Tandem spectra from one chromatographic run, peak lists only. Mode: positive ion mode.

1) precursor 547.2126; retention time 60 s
ProductMz, Height
365.116, 2
337.106, 3
206.100, 7
205.097, 34
189.074, 12
188.070, 100
160.097, 2
159.093, 3
146.061, 8
144.080, 4

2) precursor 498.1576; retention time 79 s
ProductMz, Height
498.157, 100
496.143, 55
347.091, 16
336.100, 5
174.054, 6

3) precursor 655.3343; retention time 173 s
ProductMz, Height
655.334, 100
638.303, 3
626.309, 5
494.285, 7
493.278, 9
465.257, 3
464.257, 5
337.108, 3
266.085, 3
265.084, 11
251.073, 3
229.203, 3
177.056, 4

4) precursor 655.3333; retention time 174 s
ProductMz, Height
655.334, 100
638.322, 2
626.309, 3
494.287, 7
493.281, 13
464.257, 7
266.087, 2
265.089, 18
229.202, 5
155.115, 3

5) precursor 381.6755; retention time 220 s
ProductMz, Height
370.211, 8
275.175, 4
217.127, 4
216.125, 11
205.108, 8
204.103, 20
198.113, 7
180.102, 8
150.093, 12
148.046, 6
147.044, 100
119.048, 12
112.111, 4

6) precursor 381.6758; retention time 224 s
ProductMz, Height
370.210, 6
275.178, 7
273.160, 6
234.133, 3
216.123, 10
205.106, 4
204.102, 35
198.113, 10
181.108, 3
180.102, 12
154.090, 3
150.091, 15
148.048, 9
147.044, 100
127.040, 2
119.049, 17
110.097, 2
97.029, 2

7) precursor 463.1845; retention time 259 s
ProductMz, Height
463.183, 100
449.156, 1
448.158, 4
447.154, 2
320.197, 3
303.171, 1
287.135, 1
287.056, 1
204.103, 3
199.034, 2
184.011, 1
174.161, 1
147.044, 10
123.053, 1

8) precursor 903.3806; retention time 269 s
ProductMz, Height
465.185, 4
464.188, 27
463.183, 100
434.180, 2
433.173, 10

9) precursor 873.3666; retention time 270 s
ProductMz, Height
465.191, 5
464.188, 27
463.184, 100
434.179, 8
433.174, 26

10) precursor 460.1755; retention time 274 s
ProductMz, Height
460.178, 61
448.157, 41
447.158, 7
372.656, 11
287.140, 8
249.083, 10
248.129, 19
240.079, 9
178.059, 8
177.054, 100
145.027, 19

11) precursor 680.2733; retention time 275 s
ProductMz, Height
516.180, 2
515.176, 8
497.156, 4
464.191, 3
463.180, 8
462.178, 4
461.680, 5
461.181, 21
460.677, 45
460.176, 100
365.115, 2
337.107, 4
265.157, 2
249.133, 2
248.128, 8
178.055, 3
177.054, 14
147.044, 3

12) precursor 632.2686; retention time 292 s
ProductMz, Height
542.740, 52
542.239, 100
513.722, 23
513.215, 30
471.690, 43
471.188, 90
469.714, 20
469.209, 28
423.083, 61
398.661, 27
398.159, 76
326.136, 34
279.038, 30
263.057, 22
253.198, 29
147.065, 21
129.056, 35
85.029, 36

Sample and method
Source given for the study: food metagenome
Instrument: maXis
Study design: Global FoodOmics survey of thousands of food and beverage samples, ethanol-extracted and profiled by untargeted LC-MS/MS. It includes a cider fermentation time series of apple juice and skin sampled over fermentation days across orchards and apple varieties.
Sample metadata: extract: ethanol-water; material: food; method: C18 reverse phase, positive ESI, maXis Impact HD
Project: GFOP - Food - Plate1-26;28
